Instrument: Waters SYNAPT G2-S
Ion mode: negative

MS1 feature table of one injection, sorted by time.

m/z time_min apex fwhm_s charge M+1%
183.110 5.63 1.3e2 23 - -
741.443 5.68 4.5e2 305 - -
119.987 5.68 4.4e2 174 - -
487.283 5.68 2.9e2 215 - -
1031.489 5.68 2.7e2 136 - -
261.038 5.68 2.3e2 50 - -
295.153 5.68 1.7e2 67 - -
145.000 5.68 1.7e2 35 - -
835.421 5.68 1.6e2 26 - -
135.981 5.73 3.6e2 239 - -
424.161 5.73 3.2e2 303 - -
612.277 5.73 2.6e2 168 - -
263.132 5.73 2.2e2 29 - -
143.998 5.73 2.1e2 78 - -
398.219 5.73 1.9e2 34 - -
244.988 5.73 1.5e2 26 - -
230.990 5.78 3.5e2 209 - -
160.985 5.78 2.4e2 81 - -
142.990 5.78 2.3e2 110 - -
323.162 5.78 1.9e2 55 - -
411.207 5.78 1.8e2 116 - -
293.211 5.78 1.8e2 78 - -
267.125 5.78 1.6e2 20 - -
411.151 5.78 1.3e2 32 - -
452.904 5.78 1.2e2 26 - -
967.582 5.86 3.3e2 66 - -
554.232 5.86 3.2e2 122 - -
199.104 5.86 2.0e2 66 - -
365.151 5.86 1.7e2 23 - -
295.188 5.86 1.5e2 44 - -
1065.560 5.91 3.4e2 177 - -
259.037 5.91 3.1e2 133 - -
201.120 5.91 2.6e2 207 - -
413.181 5.91 2.4e2 55 - -
940.594 5.91 2.3e2 29 - -
237.151 5.91 2.1e2 41 - -
199.031 5.91 2.1e2 67 - -
193.098 5.91 1.8e2 21 - -
209.101 5.91 1.2e2 26 - -
485.258 5.96 2.2e2 29 - -
441.284 5.96 2.0e2 142 - -
253.082 5.96 1.9e2 61 - -
506.313 5.96 1.9e2 40 - -
134.058 5.96 1.5e2 29 - -
353.133 6.01 3.2e2 81 - -
342.195 6.01 2.8e2 104 - -
394.163 6.01 2.5e2 177 - -
263.166 6.01 1.6e2 32 - -
295.949 6.01 1.6e2 55 - -
349.199 6.06 2.4e2 44 - -
117.938 6.06 2.2e2 70 - -
256.238 6.06 1.9e2 38 - -
223.105 6.06 1.7e2 29 - -
840.419 6.06 1.7e2 47 - -
503.295 6.06 1.6e2 23 - -
237.081 6.11 3.7e2 21 - -
295.173 6.11 2.6e2 44 - -
323.162 6.11 2.5e2 32 - -
113.937 6.11 2.4e2 72 - -
354.195 6.11 2.2e2 32 - -
171.074 6.11 2.0e2 64 - -
395.249 6.11 1.8e2 41 - -
186.119 6.11 1.8e2 29 - -
510.286 6.11 1.7e2 64 - -
397.148 6.11 1.7e2 58 - -
612.355 6.11 1.6e2 35 - -
441.236 6.16 3.3e2 52 - -
286.144 6.16 2.3e2 160 - -
348.946 6.16 2.2e2 49 - -
251.133 6.16 2.0e2 58 - -
279.125 6.16 1.9e2 82 - -
516.307 6.16 1.5e2 12 - -
409.132 6.16 1.1e2 38 - -
371.235 6.21 3.1e2 145 - -
369.164 6.21 2.9e2 113 - -
395.234 6.21 2.8e2 40 - -
239.066 6.21 2.5e2 26 - -
269.176 6.21 2.2e2 23 - -
131.003 6.21 2.0e2 122 - -
527.284 6.21 1.9e2 76 - -
179.045 6.21 1.7e2 26 - -
294.133 6.21 1.7e2 18 - -
379.166 6.21 1.5e2 26 - -
441.181 6.21 1.4e2 23 - -
195.073 6.26 3.4e2 119 - -
238.076 6.26 2.4e2 229 - -
310.927 6.34 3.2e2 105 - -
293.140 6.34 2.2e2 93 - -
337.165 6.34 1.9e2 35 - -
208.031 6.34 1.8e2 93 - -
207.111 6.34 1.7e2 72 - -
1189.646 6.39 4.3e2 29 - -
175.967 6.39 3.9e2 192 - -
249.035 6.39 2.2e2 41 - -
237.115 6.39 2.1e2 58 - -
485.326 6.39 2.0e2 131 - -
519.344 6.39 2.0e2 93 - -
196.990 6.39 1.7e2 29 - -
411.336 6.39 1.7e2 14 - -
287.185 6.39 1.5e2 17 - -
217.116 6.39 1.3e2 23 - -
365.189 6.44 2.6e2 78 - -
93.058 6.44 2.4e2 186 - -
655.378 6.44 2.3e2 69 - -
499.276 6.44 1.7e2 43 - -
951.601 6.44 1.7e2 64 - -
329.228 6.44 1.4e2 26 - -
258.055 6.49 3.7e2 66 - -
384.146 6.49 2.2e2 29 - -
613.359 6.49 1.9e2 102 - -
206.015 6.49 1.9e2 46 - -
196.068 6.49 1.7e2 101 - -
391.243 6.49 1.7e2 21 - -
222.046 6.49 1.5e2 46 - -
183.110 6.49 1.5e2 26 - -
699.431 6.49 1.3e2 35 - -
425.349 6.54 3.0e2 66 - -
199.033 6.54 2.7e2 38 - -
659.359 6.54 2.3e2 96 - -
353.155 6.54 2.1e2 61 - -
193.095 6.54 2.0e2 96 - -
159.902 6.54 2.0e2 29 - -
350.120 6.54 1.9e2 61 - -
397.143 6.54 1.4e2 21 - -
333.130 6.59 3.6e2 108 - -
100.938 6.59 3.1e2 108 - -
349.197 6.59 2.6e2 93 - -
639.407 6.59 2.5e2 26 - -
199.105 6.59 2.2e2 52 - -
162.902 6.59 2.2e2 189 - -
260.109 6.59 1.8e2 108 - -
298.244 6.59 1.7e2 69 - -
309.204 6.59 1.6e2 37 - -
439.362 6.65 2.4e2 111 - -
256.237 6.65 2.2e2 44 - -
322.208 6.65 2.2e2 78 - -
301.163 6.65 2.0e2 163 - -
129.028 6.65 1.8e2 84 - -
281.142 6.65 1.8e2 21 - -
333.201 6.65 1.7e2 87 - -
413.221 6.65 1.6e2 26 - -
152.045 6.70 2.6e2 180 - -
806.351 6.70 2.5e2 174 - -
439.365 6.70 1.9e2 38 - -
270.989 6.70 1.9e2 29 - -
411.225 6.70 1.3e2 32 - -
313.164 6.75 3.3e2 44 - -
145.060 6.75 2.6e2 38 - -
185.089 6.75 2.2e2 87 - -
239.071 6.75 2.1e2 79 - -
415.305 6.75 2.0e2 23 - -
267.198 6.75 2.0e2 26 - -
267.156 6.75 2.0e2 26 - -
1187.632 6.75 1.9e2 23 - -
156.904 6.75 1.8e2 40 - -
395.250 6.75 1.7e2 35 - -
640.413 6.75 1.7e2 14 - -
554.235 6.82 4.0e2 32 - -
153.982 6.82 1.9e2 55 - -
117.930 6.82 1.4e2 23 - -
963.578 6.88 2.5e2 44 - -
398.219 6.88 1.8e2 61 - -
287.184 6.88 1.8e2 23 - -
235.929 6.88 1.7e2 41 - -
443.287 6.88 1.7e2 41 - -
410.161 6.88 1.7e2 26 - -
354.199 6.88 1.4e2 29 - -
461.140 6.93 2.4e2 90 - -
510.286 6.93 2.3e2 29 - -
200.971 6.93 2.1e2 17 - -
323.216 6.93 1.9e2 67 - -
469.265 6.93 1.9e2 104 - -
336.224 6.93 1.9e2 44 - -
397.357 6.93 1.6e2 23 - -
341.103 6.98 3.8e2 105 - -
101.945 6.98 3.6e2 270 - -
176.968 6.98 2.9e2 43 - -
585.331 6.98 2.4e2 302 - -
425.349 6.98 2.4e2 53 - -
365.227 6.98 2.3e2 151 - -
115.000 6.98 2.3e2 73 - -
240.030 6.98 2.2e2 125 - -
380.151 6.98 2.0e2 26 - -
492.330 6.98 1.9e2 18 - -
297.168 6.98 1.7e2 73 - -
351.246 6.98 1.6e2 38 - -
239.096 7.03 2.6e2 67 - -
281.175 7.03 2.4e2 58 - -
253.146 7.03 2.4e2 99 - -
160.984 7.03 2.4e2 58 - -
387.275 7.03 2.3e2 177 - -
144.992 7.03 2.0e2 29 - -
206.050 7.03 1.7e2 29 - -
220.152 7.03 1.7e2 29 - -
432.186 7.03 1.5e2 23 - -
716.426 7.08 3.9e2 289 - -
967.584 7.08 3.8e2 119 - -
210.047 7.08 2.5e2 58 - -
241.112 7.08 2.4e2 32 - -
102.968 7.08 2.2e2 53 - -
385.188 7.08 2.2e2 26 - -
571.318 7.08 1.8e2 44 - -
440.173 7.08 1.8e2 15 - -
295.155 7.08 1.5e2 53 - -
382.169 7.13 4.1e2 93 - -
379.146 7.13 4.1e2 206 - -
639.409 7.13 3.8e2 61 - -
612.279 7.13 3.2e2 50 - -
379.205 7.13 2.2e2 46 - -
313.199 7.13 2.2e2 136 - -
599.344 7.13 2.0e2 122 - -
134.058 7.13 2.0e2 32 - -
231.936 7.13 2.0e2 70 - -
378.146 7.13 1.8e2 14 - -
299.149 7.13 1.5e2 29 - -
321.169 7.13 1.2e2 32 - -
378.907 7.18 2.4e2 96 - -
282.252 7.18 2.0e2 26 - -
215.170 7.18 2.0e2 38 - -
738.431 7.18 1.9e2 82 - -
223.104 7.18 1.8e2 21 - -
349.235 7.18 1.7e2 82 - -
569.304 7.18 1.4e2 23 - -
489.283 7.18 1.2e2 26 - -
828.513 7.23 3.5e2 29 - -
143.998 7.23 2.8e2 96 - -
410.152 7.23 2.6e2 29 - -
337.180 7.23 2.5e2 50 - -
369.292 7.23 2.2e2 73 - -
251.169 7.23 2.1e2 38 - -
256.239 7.23 1.9e2 50 - -
243.164 7.23 1.9e2 35 - -
281.102 7.23 1.7e2 26 - -
217.116 7.23 1.5e2 29 - -
297.018 7.31 2.7e2 198 - -
245.087 7.31 2.5e2 47 - -
492.339 7.31 2.4e2 105 - -
327.124 7.31 2.3e2 47 - -
328.180 7.31 2.2e2 61 - -
337.232 7.31 2.1e2 17 - -
129.986 7.31 2.0e2 105 - -
93.047 7.31 1.6e2 32 - -
306.916 7.31 1.4e2 17 - -
465.151 7.31 1.3e2 23 - -
313.162 7.36 3.4e2 26 - -
183.111 7.36 3.1e2 23 - -
194.055 7.36 2.7e2 58 - -
168.038 7.36 2.6e2 79 - -
212.985 7.36 2.2e2 35 - -
310.145 7.36 2.1e2 47 - -
323.120 7.36 1.9e2 50 - -
129.947 7.36 1.9e2 32 - -
117.931 7.36 1.8e2 26 - -
600.345 7.36 1.7e2 26 - -
451.192 7.36 1.5e2 18 - -
310.924 7.41 2.9e2 21 - -
165.030 7.41 2.7e2 235 - -
335.186 7.41 2.6e2 32 - -
236.912 7.41 2.6e2 61 - -
453.378 7.41 2.6e2 38 - -
1031.492 7.41 2.5e2 44 - -
510.288 7.41 1.9e2 24 - -
118.978 7.41 1.9e2 99 - -
367.206 7.41 1.9e2 29 - -
113.937 7.41 1.7e2 21 - -
840.425 7.41 1.7e2 61 - -
179.045 7.41 1.6e2 50 - -
251.133 7.41 1.5e2 26 - -
950.596 7.46 4.1e2 148 - -
353.135 7.46 3.7e2 90 - -
178.957 7.46 3.2e2 47 - -
327.120 7.46 2.7e2 29 - -
354.145 7.46 2.2e2 53 - -
195.146 7.46 2.1e2 90 - -
371.234 7.46 2.0e2 26 - -
269.176 7.46 2.0e2 58 - -
229.095 7.46 1.8e2 29 - -
215.134 7.46 1.8e2 49 - -
253.085 7.46 1.7e2 23 - -
327.257 7.46 1.6e2 23 - -
243.199 7.46 1.6e2 21 - -
381.235 7.51 4.2e2 125 - -
497.312 7.51 2.8e2 116 - -
184.033 7.51 2.4e2 20 - -
395.235 7.51 2.2e2 81 - -
287.185 7.51 2.1e2 12 - -
171.074 7.51 2.0e2 44 - -
588.442 7.51 1.5e2 12 - -
725.459 7.51 1.4e2 35 - -
391.242 7.51 1.4e2 44 - -
197.998 7.56 3.0e2 137 - -
598.472 7.56 2.4e2 21 - -
169.095 7.56 2.3e2 32 - -
335.182 7.56 2.3e2 102 - -
333.203 7.56 2.2e2 12 - -
463.291 7.56 2.1e2 125 - -
968.588 7.56 2.1e2 29 - -
159.903 7.56 1.9e2 44 - -
309.204 7.56 1.8e2 18 - -
1018.571 7.56 1.3e2 21 - -
519.344 7.61 2.9e2 32 - -
365.192 7.61 2.4e2 55 - -
552.470 7.61 2.3e2 38 - -
514.298 7.61 2.2e2 93 - -
599.474 7.61 1.5e2 32 - -
544.282 7.61 1.4e2 21 - -
181.059 7.66 2.6e2 145 - -
431.174 7.66 2.4e2 90 - -
267.198 7.66 2.2e2 32 - -
290.140 7.66 2.0e2 102 - -
411.335 7.66 1.7e2 34 - -
331.118 7.66 1.5e2 29 - -
377.075 7.66 1.4e2 24 - -
222.047 7.71 1.7e2 20 - -
178.987 7.79 1.8e2 35 - -
354.202 7.79 1.7e2 38 - -
335.277 7.84 3.9e2 24 - -
839.564 7.84 3.9e2 24 - -
381.302 7.84 3.6e2 24 - -
216.089 7.84 3.2e2 24 - -
341.161 7.84 3.1e2 32 - -
246.029 7.84 2.9e2 24 - -
198.003 7.84 2.9e2 24 - -
491.403 7.84 2.8e2 29 - -
211.139 7.84 2.7e2 35 - -
316.999 7.84 2.7e2 24 - -
505.399 7.84 2.5e2 21 - -
323.238 7.84 2.5e2 18 - -
131.046 7.84 2.4e2 24 - -
387.168 7.84 2.3e2 23 - -
361.220 7.84 2.3e2 24 - -
157.016 7.84 2.1e2 24 - -
186.152 7.84 2.0e2 24 - -
251.210 7.84 1.9e2 24 - -
287.235 7.84 1.9e2 24 - -
313.251 7.84 1.9e2 18 - -
398.289 7.84 1.8e2 24 - -
217.154 7.84 1.7e2 24 - -
171.102 7.84 1.5e2 21 - -
203.101 7.89 4.2e2 24 - -
962.736 7.89 4.2e2 24 - -
381.287 7.89 3.6e2 32 - -
789.053 7.89 3.2e2 24 - -
269.260 7.89 3.1e2 24 - -
1065.745 7.89 2.9e2 24 - -
515.394 7.89 2.8e2 24 - -
384.217 7.89 2.7e2 24 - -
287.116 7.89 2.7e2 24 - -
443.360 7.89 2.5e2 18 - -
297.069 7.89 2.4e2 24 - -
186.076 7.89 2.4e2 24 - -
342.254 7.89 2.3e2 24 - -
381.250 7.89 2.3e2 21 - -
519.432 7.89 2.2e2 24 - -
291.210 7.89 2.1e2 24 - -
424.238 7.89 2.0e2 24 - -
395.319 7.89 1.9e2 18 - -
249.161 7.89 1.9e2 24 - -
172.021 7.89 1.9e2 24 - -
479.437 7.89 1.8e2 24 - -
371.298 7.89 1.8e2 24 - -
387.343 7.89 1.6e2 15 - -
206.051 7.89 1.6e2 26 - -
378.973 7.89 1.6e2 18 - -
429.215 7.89 1.5e2 24 - -
69.020 7.89 1.5e2 24 - -
224.173 7.89 1.4e2 15 - -
93.063 7.89 1.2e2 24 - -
351.273 7.94 2.8e2 21 - -
412.247 7.94 2.7e2 18 - -
93.073 7.94 2.6e2 24 - -
270.255 7.94 2.6e2 18 - -
236.953 7.94 2.5e2 18 - -
249.197 7.94 2.4e2 24 - -
441.360 7.94 2.2e2 24 - -
492.421 7.94 2.1e2 21 - -
84.965 7.94 2.1e2 24 - -
161.050 7.94 2.1e2 21 - -
162.930 7.94 2.1e2 21 - -
351.237 7.94 2.0e2 21 - -
202.071 7.94 1.9e2 15 - -
439.437 7.94 1.8e2 24 - -
343.265 7.94 1.8e2 21 - -
235.110 7.94 1.7e2 18 - -
263.212 7.94 1.7e2 24 - -
485.339 7.94 1.6e2 18 - -
471.394 7.94 1.5e2 24 - -
299.309 7.99 4.5e2 24 - -
180.069 7.99 4.3e2 24 - -
187.137 7.99 3.7e2 24 - -
134.928 7.99 3.6e2 24 - -
491.421 7.99 3.6e2 24 - -
201.079 7.99 3.5e2 29 - -
187.980 7.99 3.0e2 24 - -
315.304 7.99 2.8e2 21 - -
313.219 7.99 2.7e2 18 - -
173.119 7.99 2.3e2 24 - -
666.131 7.99 2.3e2 24 - -
198.032 7.99 2.2e2 24 - -
201.005 7.99 2.1e2 18 - -
